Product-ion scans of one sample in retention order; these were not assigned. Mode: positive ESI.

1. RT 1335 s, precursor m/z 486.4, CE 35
147.2 (100)
197.2 (66)
199.1 (156)
227.1 (513)
242.2 (218)
243.3 (30)
260.2 (1000)
295.1 (103)
340.2 (88)
372.7 (28)
373.3 (94)
429.0 (21)
467.5 (35)
468.2 (60)
469.1 (57)
473.8 (60)

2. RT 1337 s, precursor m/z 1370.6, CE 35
473.3 (173)
588.4 (88)
678.4 (61)
748.4 (49)
762.4 (167)
765.4 (55)
875.5 (87)
880.4 (49)
898.3 (95)
977.4 (65)
995.4 (138)
1013.4 (183)
1018.6 (107)
1035.5 (168)
1092.5 (100)
1106.7 (205)
1109.5 (138)
1110.5 (145)
1127.7 (233)
1265.6 (67)
1279.6 (148)
1299.6 (183)
1308.6 (47)
1326.6 (111)
1334.6 (78)
1335.7 (113)
1352.7 (1000)
1353.7 (306)

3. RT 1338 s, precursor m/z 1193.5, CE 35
358.3 (227)
473.3 (637)
505.3 (167)
588.5 (221)
664.5 (200)
721.4 (162)
731.5 (195)
748.5 (370)
778.3 (167)
800.4 (161)
818.4 (293)
836.4 (253)
861.5 (334)
915.5 (268)
932.4 (347)
933.6 (609)
950.5 (321)
1003.8 (155)
1004.7 (393)
1021.6 (565)
1084.7 (138)
1102.6 (693)
1149.1 (325)
1149.8 (727)
1158.6 (268)
1175.1 (373)
1175.7 (1000)
1176.7 (825)

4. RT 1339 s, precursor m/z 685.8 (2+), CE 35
244.2 (125)
247.0 (111)
265.1 (88)
318.1 (114)
358.3 (140)
473.3 (237)
500.1 (78)
518.3 (152)
553.9 (477)
588.4 (290)
591.3 (151)
604.4 (108)
609.3 (114)
668.1 (186)
677.0 (208)
748.4 (209)
762.4 (1000)
783.3 (71)
861.5 (194)
875.5 (668)
898.4 (123)
995.4 (80)
1013.4 (156)
1018.4 (115)
1035.5 (547)
1106.5 (788)
1110.5 (83)
1127.5 (141)

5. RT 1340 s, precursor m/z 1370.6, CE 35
473.4 (158)
588.4 (89)
678.5 (64)
745.5 (53)
762.5 (168)
875.6 (92)
880.4 (50)
898.4 (89)
977.5 (52)
995.3 (135)
1013.5 (144)
1018.7 (87)
1035.6 (154)
1092.5 (132)
1106.6 (249)
1109.5 (158)
1110.6 (167)
1127.5 (212)
1207.7 (54)
1265.6 (61)
1279.7 (158)
1299.6 (144)
1308.6 (61)
1326.7 (138)
1334.6 (79)
1335.6 (118)
1352.6 (1000)
1353.6 (360)

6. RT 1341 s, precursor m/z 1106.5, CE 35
341.3 (162)
358.2 (391)
456.2 (196)
473.3 (767)
519.2 (334)
563.3 (144)
571.3 (157)
588.4 (337)
632.3 (197)
634.3 (216)
731.3 (313)
745.4 (176)
748.4 (160)
749.4 (244)
762.4 (521)
774.3 (138)
828.4 (245)
845.5 (278)
846.4 (630)
863.4 (592)
875.6 (418)
960.5 (143)
1001.6 (198)
1015.7 (453)
1035.6 (489)
1071.6 (530)
1088.6 (986)
1089.7 (1000)

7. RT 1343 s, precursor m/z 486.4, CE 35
147.1 (105)
197.2 (76)
199.1 (182)
227.2 (509)
242.2 (222)
243.3 (35)
260.2 (1000)
295.2 (119)
340.1 (80)
373.4 (123)
467.3 (28)
468.2 (86)
469.2 (52)
473.6 (32)

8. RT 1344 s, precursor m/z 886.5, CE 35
325.2 (178)
333.2 (66)
340.2 (68)
408.3 (56)
412.2 (57)
439.2 (90)
513.4 (1000)
514.4 (202)
522.4 (56)
523.4 (75)
540.4 (133)
554.3 (69)
558.4 (1000)
618.4 (178)
635.4 (231)
636.4 (373)
653.4 (297)
654.5 (63)
655.4 (86)
672.6 (443)
705.4 (63)
722.5 (67)
723.6 (65)
740.5 (107)
842.8 (100)
867.6 (131)
868.6 (247)
869.6 (136)

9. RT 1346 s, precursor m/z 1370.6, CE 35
473.3 (195)
588.4 (106)
678.3 (77)
745.5 (55)
748.4 (81)
762.5 (177)
765.4 (60)
875.5 (83)
880.5 (68)
898.5 (97)
995.5 (135)
1013.5 (239)
1018.5 (146)
1035.5 (199)
1092.4 (118)
1106.6 (281)
1109.5 (160)
1110.6 (181)
1127.4 (324)
1207.7 (53)
1265.8 (98)
1279.6 (172)
1299.6 (142)
1326.7 (167)
1335.7 (154)
1352.2 (125)
1352.8 (1000)
1353.7 (367)

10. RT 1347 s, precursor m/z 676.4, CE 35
240.2 (244)
243.2 (128)
258.2 (618)
270.1 (506)
276.2 (495)
288.1 (313)
354.2 (127)
356.2 (128)
371.2 (128)
372.3 (128)
373.3 (176)
381.3 (134)
389.4 (579)
399.1 (192)
401.2 (336)
467.3 (155)
484.3 (167)
485.2 (192)
494.2 (304)
502.4 (606)
512.5 (491)
530.3 (427)
623.3 (159)
628.6 (238)
640.4 (148)
657.6 (232)
658.5 (1000)
666.8 (309)

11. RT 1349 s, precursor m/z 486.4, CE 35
147.1 (109)
197.2 (75)
199.1 (190)
227.1 (530)
242.2 (250)
243.3 (30)
260.3 (1000)
295.3 (97)
340.1 (88)
373.3 (112)
467.4 (25)
468.2 (69)
469.1 (49)
473.9 (25)

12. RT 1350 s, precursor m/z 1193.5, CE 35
358.3 (214)
456.3 (126)
473.3 (538)
505.3 (181)
588.4 (223)
664.4 (197)
748.4 (361)
778.3 (163)
818.3 (184)
836.3 (267)
861.4 (296)
915.4 (235)
932.4 (257)
933.4 (579)
950.5 (416)
1003.6 (139)
1004.6 (323)
1021.7 (447)
1084.6 (142)
1102.6 (454)
1140.6 (120)
1148.8 (120)
1149.6 (729)
1157.6 (139)
1158.7 (191)
1174.7 (158)
1175.6 (1000)
1176.7 (665)

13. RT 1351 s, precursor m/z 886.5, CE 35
325.3 (154)
333.3 (56)
340.2 (87)
408.4 (55)
412.3 (63)
422.3 (55)
439.3 (80)
513.4 (947)
514.4 (182)
522.3 (50)
523.3 (80)
540.4 (106)
558.4 (1000)
618.5 (149)
635.4 (181)
636.5 (360)
653.4 (267)
654.6 (54)
655.5 (84)
672.5 (419)
705.5 (54)
722.4 (60)
723.5 (60)
740.4 (79)
842.6 (111)
867.6 (89)
868.7 (219)
869.7 (93)

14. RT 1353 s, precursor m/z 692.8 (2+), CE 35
244.2 (46)
358.3 (46)
473.2 (102)
482.2 (40)
500.3 (34)
525.4 (60)
560.9 (230)
588.3 (121)
623.5 (72)
646.7 (38)
661.1 (69)
670.0 (1000)
673.8 (57)
674.4 (143)
675.5 (152)
683.1 (449)
684.0 (67)
762.4 (488)
763.6 (37)
875.5 (317)
876.3 (41)
912.3 (55)
1049.5 (260)
1120.7 (276)
1123.5 (37)
1124.5 (52)
1139.6 (35)
1141.5 (68)

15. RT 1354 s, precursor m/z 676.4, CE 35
222.3 (122)
240.1 (213)
243.1 (129)
258.2 (521)
270.2 (503)
276.1 (590)
288.2 (342)
354.1 (130)
356.1 (155)
372.2 (171)
373.4 (202)
381.3 (158)
383.3 (162)
389.3 (709)
399.1 (313)
401.2 (393)
417.2 (166)
484.3 (205)
485.3 (240)
494.3 (283)
502.3 (685)
512.3 (503)
530.3 (452)
623.5 (144)
628.5 (149)
657.5 (335)
658.5 (1000)
667.1 (195)

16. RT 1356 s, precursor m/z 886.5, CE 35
325.2 (141)
333.3 (72)
340.3 (73)
408.3 (57)
412.3 (51)
439.2 (74)
513.4 (1000)
514.5 (218)
522.4 (59)
523.4 (81)
540.4 (118)
558.4 (943)
618.4 (144)
635.4 (180)
636.4 (325)
653.5 (295)
654.5 (78)
655.5 (97)
672.5 (420)
705.4 (48)
722.4 (59)
723.4 (75)
740.4 (86)
842.5 (102)
851.6 (47)
867.5 (77)
868.6 (271)
869.7 (95)

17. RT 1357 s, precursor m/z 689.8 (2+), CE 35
244.4 (168)
341.2 (94)
358.2 (256)
473.3 (515)
474.3 (79)
558.0 (312)
608.4 (184)
634.4 (76)
644.4 (102)
658.8 (76)
668.1 (458)
671.3 (204)
672.5 (401)
680.0 (149)
681.1 (459)
770.4 (144)
883.5 (111)
906.5 (1000)
907.4 (318)
1021.5 (810)
1022.4 (268)
1026.6 (74)
1043.6 (95)
1097.6 (102)
1114.6 (157)
1115.7 (104)
1135.6 (611)
1136.6 (274)

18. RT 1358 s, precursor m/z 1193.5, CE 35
358.4 (290)
434.4 (122)
456.2 (137)
473.3 (510)
505.3 (161)
588.3 (248)
664.3 (213)
731.5 (142)
748.5 (306)
778.4 (124)
818.5 (214)
836.4 (255)
861.5 (368)
915.5 (211)
932.5 (404)
933.4 (613)
950.6 (331)
1003.9 (141)
1004.7 (353)
1021.5 (476)
1084.7 (137)
1102.6 (579)
1149.6 (875)
1157.6 (118)
1158.6 (194)
1174.7 (177)
1175.6 (1000)
1176.6 (872)

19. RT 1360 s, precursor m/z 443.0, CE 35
156.0 (55)
178.1 (32)
200.0 (359)
232.0 (99)
234.0 (29)
265.1 (267)
266.0 (1000)
323.1 (152)
336.1 (117)
384.1 (25)
424.3 (26)
425.4 (121)
426.2 (338)

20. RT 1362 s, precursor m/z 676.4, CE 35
240.2 (230)
243.2 (193)
258.2 (703)
270.2 (603)
276.3 (447)
288.1 (417)
330.2 (146)
354.1 (172)
371.1 (169)
373.2 (241)
383.3 (143)
389.3 (688)
399.2 (288)
401.3 (316)
417.3 (243)
467.4 (180)
484.3 (240)
485.4 (218)
494.3 (334)
502.5 (831)
512.3 (519)
530.4 (456)
628.6 (210)
640.5 (149)
646.5 (162)
657.6 (375)
658.5 (1000)
666.8 (194)

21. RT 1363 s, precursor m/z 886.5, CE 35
325.2 (146)
333.3 (65)
340.2 (60)
408.4 (54)
439.2 (65)
513.4 (1000)
514.4 (227)
522.4 (54)
523.4 (67)
540.4 (121)
554.3 (53)
558.4 (859)
618.4 (155)
619.4 (50)
635.4 (177)
636.5 (304)
653.5 (227)
654.6 (52)
655.6 (77)
672.5 (359)
705.4 (49)
722.5 (65)
723.5 (50)
740.5 (86)
842.6 (106)
867.7 (87)
868.6 (189)
869.6 (89)

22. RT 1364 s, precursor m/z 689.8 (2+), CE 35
244.3 (157)
341.4 (100)
358.2 (260)
473.3 (482)
522.4 (82)
558.0 (253)
608.3 (145)
635.5 (73)
644.4 (114)
658.8 (128)
667.8 (441)
668.5 (101)
671.3 (234)
672.4 (414)
680.0 (111)
681.1 (572)
770.5 (106)
883.5 (105)
906.4 (1000)
907.4 (303)
1021.5 (811)
1022.6 (238)
1097.6 (79)
1114.6 (211)
1115.7 (89)
1135.6 (620)
1136.6 (246)
1250.5 (116)

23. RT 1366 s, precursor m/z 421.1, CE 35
178.0 (21)
210.0 (1000)
375.4 (29)
377.4 (25)
392.2 (23)
402.3 (57)
403.2 (193)
404.1 (359)
411.7 (42)

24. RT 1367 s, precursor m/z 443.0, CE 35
156.0 (62)
178.1 (33)
200.1 (361)
232.0 (102)
234.1 (33)
265.0 (295)
266.0 (1000)
323.1 (163)
334.1 (26)
336.2 (122)
384.1 (27)
424.5 (35)
425.4 (129)
426.2 (373)

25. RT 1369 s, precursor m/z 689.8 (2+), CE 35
244.2 (177)
341.3 (118)
358.2 (246)
473.3 (511)
522.5 (98)
557.8 (219)
608.3 (173)
644.6 (153)
659.1 (130)
668.0 (344)
671.4 (324)
672.4 (541)
680.1 (160)
681.1 (592)
753.5 (77)
770.3 (176)
883.5 (104)
906.5 (1000)
907.6 (267)
1021.5 (793)
1022.6 (230)
1026.5 (85)
1043.4 (77)
1114.6 (208)
1118.6 (83)
1135.5 (737)
1136.7 (247)
1250.6 (92)

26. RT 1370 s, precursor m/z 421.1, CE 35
178.0 (24)
210.1 (1000)
375.2 (26)
376.1 (23)
402.4 (80)
403.2 (223)
404.1 (324)
411.5 (35)
412.5 (33)

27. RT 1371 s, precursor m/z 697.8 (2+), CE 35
244.2 (97)
358.3 (141)
473.4 (281)
570.5 (663)
625.0 (216)
633.8 (288)
634.5 (100)
643.5 (374)
652.5 (337)
658.4 (143)
667.0 (265)
667.6 (98)
675.2 (300)
676.0 (1000)
679.2 (106)
679.9 (426)
680.5 (294)
688.1 (212)
688.9 (817)
689.5 (213)
878.2 (109)
920.5 (314)
921.5 (170)
1035.5 (294)
1036.6 (97)
1149.6 (208)
1150.5 (139)
1151.4 (136)

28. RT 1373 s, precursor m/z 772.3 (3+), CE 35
576.3 (29)
647.3 (38)
674.0 (57)
679.9 (1000)
680.9 (31)
734.3 (20)
753.8 (23)
754.5 (47)
755.9 (262)
756.6 (81)
791.5 (46)
805.4 (46)
835.2 (167)
870.5 (102)
871.2 (33)
906.2 (91)
1019.4 (113)

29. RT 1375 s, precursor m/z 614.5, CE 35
197.1 (102)
214.2 (23)
224.2 (62)
225.1 (21)
227.0 (44)
242.2 (53)
260.2 (53)
320.4 (59)
327.4 (49)
337.3 (223)
338.4 (47)
340.2 (24)
355.4 (337)
373.4 (255)
423.3 (23)
440.3 (173)
450.4 (247)
451.5 (57)
468.4 (1000)
486.4 (495)
596.5 (909)
597.5 (33)

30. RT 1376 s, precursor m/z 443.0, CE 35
156.1 (60)
178.1 (31)
200.0 (338)
232.0 (83)
234.0 (33)
265.0 (281)
266.0 (1000)
323.1 (143)
336.2 (119)
424.3 (30)
425.4 (142)
426.2 (358)

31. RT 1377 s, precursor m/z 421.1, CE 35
210.0 (1000)
377.2 (27)
392.3 (23)
402.4 (47)
403.3 (197)
404.1 (288)
411.5 (48)

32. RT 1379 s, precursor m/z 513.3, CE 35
155.1 (78)
175.1 (311)
186.1 (40)
240.0 (38)
246.2 (43)
255.0 (81)
268.1 (347)
311.2 (321)
326.2 (79)
338.7 (154)
339.3 (343)
356.2 (130)
357.2 (41)
359.3 (41)
381.3 (50)
399.3 (32)
416.3 (57)
435.3 (45)
451.3 (62)
453.3 (355)
467.3 (39)
468.4 (32)
478.5 (85)
479.4 (190)
495.4 (601)
496.4 (1000)
503.5 (107)
504.5 (86)

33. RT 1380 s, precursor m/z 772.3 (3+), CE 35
514.5 (23)
576.3 (28)
633.6 (22)
647.3 (52)
673.8 (65)
679.7 (1000)
734.4 (21)
753.5 (138)
754.5 (175)
755.9 (375)
756.7 (24)
791.5 (65)
805.6 (46)
835.3 (165)
870.5 (138)
906.1 (82)
1019.1 (106)

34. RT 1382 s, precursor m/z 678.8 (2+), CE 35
237.1 (75)
244.2 (101)
247.0 (90)
265.1 (98)
318.1 (122)
358.3 (147)
473.3 (203)
496.1 (87)
511.3 (101)
546.8 (438)
588.4 (223)
591.3 (171)
597.4 (89)
609.3 (112)
661.2 (163)
669.9 (188)
748.4 (1000)
861.5 (720)
884.4 (133)
981.4 (71)
999.5 (108)
1004.4 (117)
1021.5 (555)
1092.6 (880)
1093.6 (79)
1095.4 (64)
1096.5 (74)
1113.5 (108)

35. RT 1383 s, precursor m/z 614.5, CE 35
197.2 (96)
224.2 (60)
225.1 (23)
227.0 (34)
242.1 (56)
260.2 (52)
320.3 (38)
327.4 (70)
337.3 (239)
338.3 (70)
340.2 (26)
355.3 (330)
373.3 (223)
440.4 (218)
450.4 (266)
451.4 (34)
468.5 (1000)
486.5 (520)
596.4 (918)
597.5 (45)

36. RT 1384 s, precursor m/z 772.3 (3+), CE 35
576.3 (21)
647.3 (37)
674.0 (62)
679.3 (67)
680.0 (1000)
680.7 (33)
734.3 (21)
754.5 (41)
756.1 (332)
791.4 (53)
792.0 (25)
805.5 (49)
834.6 (21)
835.2 (184)
870.7 (153)
906.3 (83)
1019.0 (79)
1019.7 (42)

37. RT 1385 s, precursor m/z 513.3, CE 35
155.1 (87)
157.0 (47)
175.1 (302)
186.1 (42)
240.1 (34)
246.2 (49)
255.1 (75)
268.2 (326)
311.2 (365)
326.4 (48)
338.6 (109)
339.3 (419)
356.3 (116)
357.4 (44)
366.4 (43)
381.4 (37)
399.3 (40)
416.3 (76)
451.3 (65)
453.3 (266)
461.4 (40)
468.3 (34)
478.3 (79)
479.3 (199)
495.3 (604)
496.4 (1000)
503.5 (119)
504.6 (65)

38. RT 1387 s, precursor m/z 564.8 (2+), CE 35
246.3 (127)
258.1 (74)
297.2 (74)
354.1 (116)
373.2 (53)
443.4 (109)
465.3 (48)
466.3 (51)
483.2 (233)
501.1 (41)
513.4 (1000)
514.4 (59)
538.3 (45)
546.4 (102)
547.2 (277)
555.5 (39)
556.2 (44)
581.2 (68)
598.3 (205)
616.3 (128)
628.4 (836)
643.5 (47)
752.3 (42)
757.5 (112)
771.6 (42)
814.6 (249)
865.4 (112)
885.7 (118)

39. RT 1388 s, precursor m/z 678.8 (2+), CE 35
237.1 (70)
244.2 (97)
247.2 (76)
265.1 (106)
318.1 (112)
358.3 (149)
473.3 (179)
496.2 (87)
511.3 (135)
546.9 (448)
588.3 (271)
591.3 (137)
597.3 (102)
609.3 (135)
661.1 (154)
670.0 (209)
748.4 (1000)
861.5 (752)
884.3 (107)
981.5 (76)
999.4 (140)
1004.5 (128)
1021.6 (562)
1092.6 (942)
1093.6 (92)
1095.5 (69)
1096.5 (97)
1113.5 (120)

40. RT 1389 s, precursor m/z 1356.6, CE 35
473.3 (184)
588.3 (100)
731.4 (62)
748.5 (159)
751.4 (77)
861.4 (124)
866.4 (55)
884.6 (77)
963.4 (53)
981.6 (96)
999.5 (189)
1004.5 (128)
1021.5 (151)
1077.4 (49)
1078.5 (132)
1092.6 (251)
1095.5 (138)
1096.4 (195)
1113.4 (253)
1193.5 (58)
1247.8 (58)
1265.6 (307)
1277.7 (59)
1312.8 (123)
1320.8 (95)
1321.7 (130)
1338.7 (1000)
1339.7 (386)

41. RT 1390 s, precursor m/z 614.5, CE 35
197.2 (90)
199.1 (22)
224.2 (61)
227.1 (42)
242.1 (52)
260.2 (61)
320.3 (37)
327.4 (69)
337.3 (198)
338.3 (63)
355.4 (329)
373.4 (240)
440.4 (218)
450.4 (244)
451.5 (61)
468.4 (1000)
486.0 (83)
486.6 (432)
596.5 (904)
597.5 (45)
604.9 (20)

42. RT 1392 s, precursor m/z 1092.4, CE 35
341.3 (169)
358.3 (433)
456.4 (163)
473.3 (723)
504.2 (147)
505.3 (334)
588.4 (226)
618.3 (262)
620.3 (227)
717.2 (277)
731.4 (167)
735.4 (254)
741.4 (171)
748.4 (450)
758.4 (150)
760.4 (171)
814.2 (329)
831.4 (245)
832.4 (746)
844.5 (176)
849.4 (643)
861.6 (547)
983.5 (155)
1001.5 (856)
1057.6 (367)
1073.8 (197)
1074.6 (968)
1075.6 (1000)

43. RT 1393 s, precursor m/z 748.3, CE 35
244.1 (128)
246.2 (84)
272.0 (170)
276.1 (56)
312.2 (124)
341.3 (107)
358.2 (173)
391.2 (77)
403.0 (940)
404.1 (149)
456.3 (94)
460.2 (85)
473.4 (692)
474.2 (309)
475.1 (69)
477.2 (89)
487.3 (95)
488.3 (62)
502.2 (1000)
503.2 (168)
505.2 (297)
601.2 (115)
602.2 (71)
657.4 (60)
713.5 (76)
729.6 (112)
730.6 (406)
731.4 (552)

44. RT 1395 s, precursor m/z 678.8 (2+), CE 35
244.2 (97)
247.1 (70)
265.1 (94)
318.3 (97)
358.2 (140)
473.3 (230)
496.2 (78)
511.2 (97)
546.9 (461)
588.4 (281)
591.3 (155)
597.4 (106)
609.3 (95)
660.8 (112)
661.4 (64)
669.9 (212)
748.5 (1000)
861.5 (767)
884.4 (136)
981.5 (64)
999.5 (124)
1004.6 (100)
1021.5 (584)
1092.6 (883)
1093.7 (77)
1095.5 (83)
1096.5 (79)
1113.5 (128)

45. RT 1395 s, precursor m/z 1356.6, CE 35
473.4 (189)
588.4 (116)
591.3 (52)
664.3 (57)
731.5 (85)
748.4 (164)
751.4 (57)
861.4 (104)
866.4 (49)
884.4 (77)
963.4 (50)
981.4 (125)
999.3 (204)
1004.5 (146)
1021.5 (152)
1078.5 (132)
1092.7 (199)
1095.4 (175)
1096.6 (138)
1113.5 (244)
1193.6 (51)
1247.7 (55)
1265.8 (278)
1312.7 (92)
1320.7 (91)
1321.7 (125)
1338.7 (1000)
1339.7 (396)

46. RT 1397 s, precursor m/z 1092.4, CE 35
341.2 (217)
358.3 (434)
456.4 (155)
473.2 (692)
504.3 (154)
505.3 (297)
549.2 (154)
588.4 (302)
618.3 (187)
620.4 (166)
717.4 (232)
731.4 (155)
735.4 (224)
741.3 (179)
748.5 (406)
760.4 (163)
814.5 (205)
831.4 (259)
832.4 (697)
844.5 (187)
849.3 (583)
861.5 (567)
946.6 (152)
1001.5 (712)
1057.6 (410)
1073.9 (192)
1074.6 (917)
1075.7 (1000)

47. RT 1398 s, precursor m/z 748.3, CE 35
244.2 (168)
272.0 (171)
276.2 (71)
312.1 (125)
326.9 (73)
341.3 (121)
358.2 (250)
391.2 (93)
403.1 (958)
404.1 (126)
456.3 (130)
460.3 (88)
473.4 (867)
474.2 (310)
477.2 (87)
487.2 (123)
488.2 (85)
502.1 (1000)
503.1 (163)
505.3 (370)
585.3 (69)
601.2 (110)
602.3 (68)
657.3 (77)
713.5 (111)
729.6 (137)
730.5 (397)
731.4 (875)

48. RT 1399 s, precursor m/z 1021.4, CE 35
358.3 (32)
473.3 (58)
505.3 (21)
664.4 (22)
748.6 (30)
760.3 (23)
761.3 (23)
778.4 (44)
930.6 (39)
986.6 (39)
1002.9 (31)
1003.8 (267)
1004.6 (1000)

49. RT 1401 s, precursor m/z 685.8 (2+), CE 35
244.3 (112)
247.2 (111)
318.1 (149)
358.3 (186)
473.3 (262)
500.2 (90)
518.3 (199)
553.8 (557)
588.4 (337)
591.3 (158)
604.2 (107)
609.3 (115)
668.2 (275)
676.8 (267)
748.4 (422)
762.5 (971)
763.5 (130)
861.5 (393)
875.5 (622)
898.4 (153)
913.7 (110)
995.4 (93)
1013.4 (168)
1018.5 (93)
1035.5 (862)
1106.5 (1000)
1110.5 (92)
1127.4 (176)

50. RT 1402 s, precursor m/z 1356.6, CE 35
473.3 (191)
588.2 (119)
664.4 (62)
731.3 (87)
748.3 (179)
861.5 (123)
884.4 (101)
963.3 (76)
981.4 (158)
999.4 (199)
1003.9 (59)
1004.7 (107)
1021.6 (136)
1075.4 (60)
1077.7 (61)
1078.5 (137)
1092.6 (264)
1095.5 (155)
1096.5 (177)
1113.4 (261)
1247.6 (63)
1265.7 (317)
1312.7 (93)
1320.7 (82)
1321.7 (134)
1338.0 (122)
1338.7 (1000)
1339.7 (363)

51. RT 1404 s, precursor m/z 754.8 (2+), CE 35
244.1 (142)
247.1 (97)
318.0 (145)
358.3 (235)
473.3 (508)
505.3 (105)
587.4 (197)
588.4 (459)
614.0 (136)
622.9 (1000)
630.2 (100)
648.3 (152)
673.4 (220)
731.4 (194)
736.2 (98)
737.2 (543)
743.4 (99)
746.0 (117)
861.5 (988)
1036.5 (161)
1133.4 (110)
1151.6 (212)
1173.5 (973)
1244.6 (896)
1247.5 (110)
1265.5 (187)
1299.7 (195)
1355.7 (187)

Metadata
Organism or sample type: Homo sapiens
Mass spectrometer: Thermo LTQ XL
Preparation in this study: Sweat pooled, frozen, lyophilized; SDS-PAGE in 2 gels (175 ug peptides or 2 ug protein), slices excised, in-gel digested, reversed-phase nanoLC-MS/MS (Easy-Spray PepMap) on LTQ XL.
This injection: treatment: exercise on treadmill; material: sweat; method: gel loaded with 2ug_Protein; fraction: gel slice J
Dataset: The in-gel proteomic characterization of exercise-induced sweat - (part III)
